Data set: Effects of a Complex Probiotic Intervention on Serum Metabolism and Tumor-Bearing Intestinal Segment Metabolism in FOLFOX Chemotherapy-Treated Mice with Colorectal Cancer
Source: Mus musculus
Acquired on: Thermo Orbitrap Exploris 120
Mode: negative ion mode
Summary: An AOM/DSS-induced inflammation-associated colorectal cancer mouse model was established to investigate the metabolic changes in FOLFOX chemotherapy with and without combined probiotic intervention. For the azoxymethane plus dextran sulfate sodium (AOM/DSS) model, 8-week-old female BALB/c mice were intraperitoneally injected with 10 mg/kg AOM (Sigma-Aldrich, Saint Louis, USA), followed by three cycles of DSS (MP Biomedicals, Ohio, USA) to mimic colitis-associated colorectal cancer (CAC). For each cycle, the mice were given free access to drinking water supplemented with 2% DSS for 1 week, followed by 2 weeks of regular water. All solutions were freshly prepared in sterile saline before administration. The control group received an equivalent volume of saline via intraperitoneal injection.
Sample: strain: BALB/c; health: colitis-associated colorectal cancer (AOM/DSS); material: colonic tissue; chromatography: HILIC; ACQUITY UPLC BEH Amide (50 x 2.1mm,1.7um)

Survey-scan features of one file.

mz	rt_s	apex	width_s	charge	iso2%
549.285	13	1.5e6	4	-	-
217.052	13	1.4e6	2	-	-
563.280	13	1.2e6	2	-	-
377.068	13	1.2e6	3	-	-
505.334	13	1.2e6	2	-	-
117.020	13	1.1e6	4	-	-
183.004	13	1.1e6	4	-	-
230.012	13	8.4e5	2	-	-
215.001	13	8.4e5	5	-	-
204.980	13	7.3e5	4	-	-
230.996	13	7.2e5	3	-	-
333.006	13	6.9e5	4	-	-
350.124	13	3.8e5	4	-	-
252.072	14	1.3e6	3	-	-
349.001	14	1.1e6	3	-	-
509.329	14	9.7e5	3	-	-
549.251	14	8.7e5	4	-	-
250.144	14	7.9e5	3	-	-
184.991	14	7.6e5	4	-	-
229.017	14	3.3e5	3	-	-
323.167	15	1.5e6	3	-	-
126.904	15	1.5e6	4	-	-
337.183	15	1.0e6	3	-	-
283.136	15	9.4e5	3	-	-
245.048	15	9.2e5	3	-	-
410.160	15	9.0e5	3	-	-
426.134	15	7.1e5	2	-	-
469.282	15	5.8e5	3	-	-
261.006	15	1.1e6	3	-	-
373.044	15	1.0e6	3	-	-
367.084	16	1.5e6	3	-	-
217.017	16	1.3e6	3	-	-
247.027	16	1.1e6	4	-	-
483.313	16	8.4e5	3	-	-
681.510	16	7.7e5	5	-	-
381.100	16	6.4e5	2	-	-
551.302	17	1.4e6	2	-	-
279.028	17	8.4e5	3	-	-
567.261	17	7.6e5	2	-	-
129.019	17	4.2e5	3	-	-
75.008	17	1.2e6	5	-	-
714.508	18	1.4e6	3	-	-
365.341	18	1.2e6	5	-	-
606.458	18	9.8e5	7	-	-
1090.839	19	1.5e6	2	-	-
700.523	19	1.5e6	5	-	-
297.278	19	1.4e6	5	-	-
70.312	19	1.4e6	5	-	-
726.541	19	1.4e6	2	-	-
549.486	19	1.2e6	2	-	-
335.220	19	9.5e5	5	-	-
177.990	19	5.8e5	21	-	-
401.208	20	1.2e6	3	-	-
353.209	20	1.1e6	6	-	-
409.234	20	7.5e5	4	-	-
365.266	20	6.4e5	7	-	-
134.894	20	4.8e5	14	-	-
507.256	21	1.1e6	5	-	-
401.233	21	6.5e5	6	-	-
88.040	21	4.5e5	43	-	-
412.209	21	1.3e6	4	-	-
423.219	21	1.1e6	4	-	-
623.442	21	9.5e5	4	-	-
154.036	21	8.8e5	7	-	-
599.441	21	8.0e5	3	-	-
366.224	21	7.7e5	5	-	-
100.933	21	7.2e5	5	-	-
621.426	21	7.0e5	5	-	-
441.266	21	4.6e5	4	-	-
669.426	22	1.4e6	3	-	-
645.426	22	1.3e6	3	1	-
823.545	22	1.2e6	4	-	-
404.182	22	1.1e6	4	-	-
647.441	22	1.0e6	3	-	-
241.020	22	9.5e5	3	-	-
428.183	22	8.5e5	3	-	-
255.254	22	8.0e5	5	-	-
364.210	22	7.9e5	3	-	-
520.245	22	6.4e5	3	-	-
218.045	22	5.0e5	3	-	-
271.060	22	4.5e5	3	-	-
376.103	22	4.5e5	3	-	-
176.071	22	4.5e5	3	-	-
382.198	22	4.3e5	4	-	-
130.944	22	3.9e5	3	-	-
210.016	23	1.5e6	12	-	-
133.991	23	1.1e6	5	-	-
474.260	23	9.8e5	3	-	-
442.293	23	9.4e5	4	-	-
459.258	23	8.8e5	7	-	-
253.233	23	8.2e5	5	-	-
250.046	23	7.3e5	5	-	-
285.039	23	6.5e5	4	-	-
483.439	23	6.2e5	5	-	-
156.004	23	5.6e5	14	-	-
531.438	23	4.5e5	4	-	-
117.928	23	4.3e5	9	-	-
256.253	23	4.3e5	5	-	-
151.039	23	3.8e5	4	-	-
502.250	23	3.1e5	5	-	-
472.290	23	1.5e6	3	-	-
223.169	23	1.0e6	3	-	-
206.045	23	9.8e5	3	-	-
98.024	23	8.6e5	43	-	-
162.939	23	7.1e5	9	-	-
488.282	23	7.1e5	3	-	-
253.230	23	5.5e5	5	-	-
422.261	23	4.8e5	5	-	-
291.039	23	4.1e5	4	-	-
448.245	23	3.9e5	4	-	-
177.040	24	1.4e6	4	-	-
148.040	24	1.4e6	11	-	-
185.154	24	1.4e6	3	-	-
197.154	24	1.3e6	3	-	-
798.534	24	1.1e6	3	-	-
308.118	24	1.0e6	3	-	-
100.004	24	9.9e5	12	-	-
86.024	24	8.8e5	4	-	-
312.002	24	8.0e5	3	-	-
349.203	24	7.8e5	6	-	-
253.045	24	7.3e5	4	-	-
371.242	24	6.5e5	3	-	-
203.045	24	4.3e5	7	-	-
248.972	24	3.5e5	13	-	-
176.035	24	3.2e5	4	-	-
484.253	25	1.4e6	3	-	-
743.484	25	8.7e5	4	-	-
254.053	25	7.9e5	3	-	-
135.012	25	6.6e5	3	-	-
325.273	25	6.0e5	3	-	-
204.029	25	3.9e5	4	-	-
277.180	25	3.2e5	3	-	-
229.180	25	2.9e5	7	-	-
329.017	25	1.3e6	3	-	-
316.115	25	1.3e6	4	2	-
379.050	25	1.2e6	2	-	-
429.248	25	1.2e6	3	-	-
461.273	25	7.8e5	2	-	-
501.247	25	7.4e5	6	-	-
169.123	25	7.0e5	3	-	-
533.273	25	6.6e5	5	-	-
167.034	25	5.1e5	3	-	-
198.040	25	4.7e5	5	-	-
227.164	25	3.9e5	3	-	-
389.289	25	3.3e5	10	-	-
241.180	26	1.5e6	4	-	-
451.282	26	1.3e6	2	-	-
267.195	26	1.2e6	5	-	-
208.985	26	1.2e6	5	-	-
85.029	26	8.1e5	4	-	-
635.450	26	7.4e5	2	-	-
364.050	26	7.3e5	3	-	-
187.133	26	6.7e5	3	-	-
262.050	26	5.5e5	4	-	-
167.107	26	4.7e5	3	-	-
257.211	26	4.6e5	4	-	-
83.013	26	4.4e5	3	-	-
210.982	26	3.9e5	3	-	-
447.250	26	3.8e5	4	-	-
130.087	26	3.8e5	44	-	-
175.024	26	3.3e5	3	-	-
243.195	27	1.1e6	3	-	-
359.045	27	9.2e5	3	-	-
357.047	27	8.2e5	3	-	-
311.221	27	6.1e5	9	-	-
190.948	27	4.2e5	3	-	-
269.943	27	3.5e5	3	-	-
271.959	27	2.7e5	3	-	-
790.556	27	1.8e5	6	-	-
155.107	27	8.2e5	4	-	-
313.098	27	7.7e5	3	-	-
188.951	27	7.2e5	3	-	-
199.133	27	5.3e5	7	-	-
265.180	27	4.8e5	5	-	-
401.104	27	4.5e5	3	-	-
269.961	27	3.1e5	3	-	-
165.055	27	2.3e5	4	-	-
169.086	27	2.1e5	3	-	-
146.024	27	1.7e5	7	-	-
173.118	28	5.6e5	3	-	-
217.002	28	5.4e5	10	-	-
101.060	28	4.8e5	3	-	-
365.130	28	3.5e5	3	-	-
154.947	28	3.5e5	7	-	-
141.091	28	2.8e5	6	-	-
194.045	28	2.4e5	3	-	-
209.154	28	2.0e5	3	-	-
765.506	28	2.0e5	5	-	-
326.186	28	1.7e5	6	-	-
240.056	28	1.6e5	5	-	-
313.237	28	1.2e6	7	1	-
215.164	28	1.1e6	7	-	-
112.051	28	3.2e5	38	-	-
253.143	28	2.0e5	5	-	-
182.988	28	1.5e5	7	-	-
599.281	29	1.4e6	4	1	-
201.996	29	9.3e5	5	-	-
625.297	29	6.8e5	3	-	-
395.045	29	3.8e5	5	-	-
159.965	29	3.5e5	5	-	-
